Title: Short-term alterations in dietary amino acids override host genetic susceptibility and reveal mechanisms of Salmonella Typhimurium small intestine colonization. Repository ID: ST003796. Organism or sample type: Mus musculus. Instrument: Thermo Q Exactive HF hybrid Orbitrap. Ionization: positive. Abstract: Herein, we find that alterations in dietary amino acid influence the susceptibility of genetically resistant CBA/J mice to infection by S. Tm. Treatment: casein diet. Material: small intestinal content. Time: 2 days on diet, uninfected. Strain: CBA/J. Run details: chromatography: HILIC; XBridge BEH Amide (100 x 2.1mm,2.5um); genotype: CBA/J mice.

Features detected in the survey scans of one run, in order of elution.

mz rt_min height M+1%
262.1397 7.40 9.9e5 14
431.2135 7.40 5.8e5 -
254.1110 7.40 4.5e5 -
322.2124 7.40 4.3e5 -
458.3083 7.40 4.2e5 26
233.1132 7.41 1.8e6 11
232.1292 7.41 1.0e6 12
737.3758 7.41 9.7e5 -
325.1480 7.41 6.7e5 15
379.1643 7.41 5.4e5 -
284.1215 7.41 5.2e5 12
754.8797 7.41 5.1e5 87
340.1978 7.41 4.5e5 -
705.4285 7.41 5.1e5 37
509.1476 7.41 5.0e5 23
283.1399 7.42 8.9e5 13
533.2927 7.42 4.2e5 -
280.1390 7.42 2.1e6 13
303.1661 7.42 1.8e6 13
366.2134 7.42 1.3e6 20
276.1553 7.42 1.3e6 15
121.0688 7.44 2.0e6 15
503.2973 7.44 5.3e5 -
205.1183 7.44 1.5e6 11
262.1285 7.44 5.6e5 -
333.1766 7.44 1.9e6 15
288.1552 7.44 1.4e6 -
355.1585 7.44 8.8e5 16
362.1918 7.44 7.0e5 17
301.0827 7.44 6.3e5 16
423.1970 7.44 4.5e5 -
175.0714 7.45 2.1e6 6
812.4234 7.45 4.4e5 70
721.3985 7.45 4.3e5 49
497.2717 7.45 4.3e5 24
652.3661 7.45 6.0e5 32
322.0797 7.47 3.5e6 12
112.0504 7.47 2.7e6 5
148.0427 7.47 2.1e6 -
249.6735 7.48 4.9e5 -
344.0616 7.48 1.0e6 11
719.4192 7.48 4.1e5 38
498.3396 7.49 3.1e6 27
530.3296 7.49 5.6e5 -
430.3023 7.49 5.3e5 20
644.3720 7.49 5.0e5 -
404.2137 7.49 4.3e5 -
334.1607 7.50 7.9e5 18
329.1817 7.50 7.5e5 17
614.3141 7.50 4.4e5 32
316.1503 7.51 8.1e5 17
555.2207 7.51 1.1e6 22
533.2388 7.51 7.2e5 -
520.2614 7.51 5.2e5 -
377.2029 7.51 4.4e5 20
391.2355 7.51 4.0e5 -
204.0868 7.52 1.5e6 11
221.1133 7.52 6.7e5 -
317.1818 7.52 1.1e6 -
761.8986 7.52 6.6e5 72
128.0706 7.52 4.8e5 -
405.2277 7.53 1.4e6 -
375.1873 7.53 6.8e5 17
350.1015 7.53 5.4e5 -
186.0762 7.53 4.7e5 -
503.2458 7.53 4.0e5 -
347.1560 7.53 2.4e6 15
243.0952 7.53 1.2e6 -
311.1323 7.53 6.8e5 12
306.1659 7.53 6.8e5 13
289.1505 7.53 6.1e5 16
138.0550 7.53 4.0e5 -
369.1380 7.54 1.3e6 16
264.1012 7.54 8.5e5 9
175.1078 7.54 5.4e5 -
332.1215 7.54 5.9e5 19
310.1397 7.54 2.4e6 16
315.1775 7.54 1.1e6 14
246.1449 7.55 1.7e6 9
528.2666 7.55 7.6e5 25
531.3501 7.55 5.4e5 26
474.3286 7.55 4.8e5 -
401.2871 7.56 2.1e6 18
460.3128 7.56 9.1e5 -
393.1379 7.56 8.0e5 19
300.1554 7.56 6.9e5 -
240.0955 7.56 5.4e5 10
345.1768 7.56 4.9e5 15
331.1611 7.56 4.2e5 14
347.1924 7.57 7.2e5 16
419.2435 7.57 4.6e5 20
218.1136 7.58 4.1e5 -
371.1561 7.58 5.2e5 -
341.1819 7.58 4.5e5 20
189.1347 7.58 4.0e5 -
488.2903 7.59 6.6e5 -
532.1440 7.59 4.2e5 20
311.1237 7.59 2.2e6 15
269.1608 7.60 3.5e6 -
224.1129 7.60 3.4e6 -
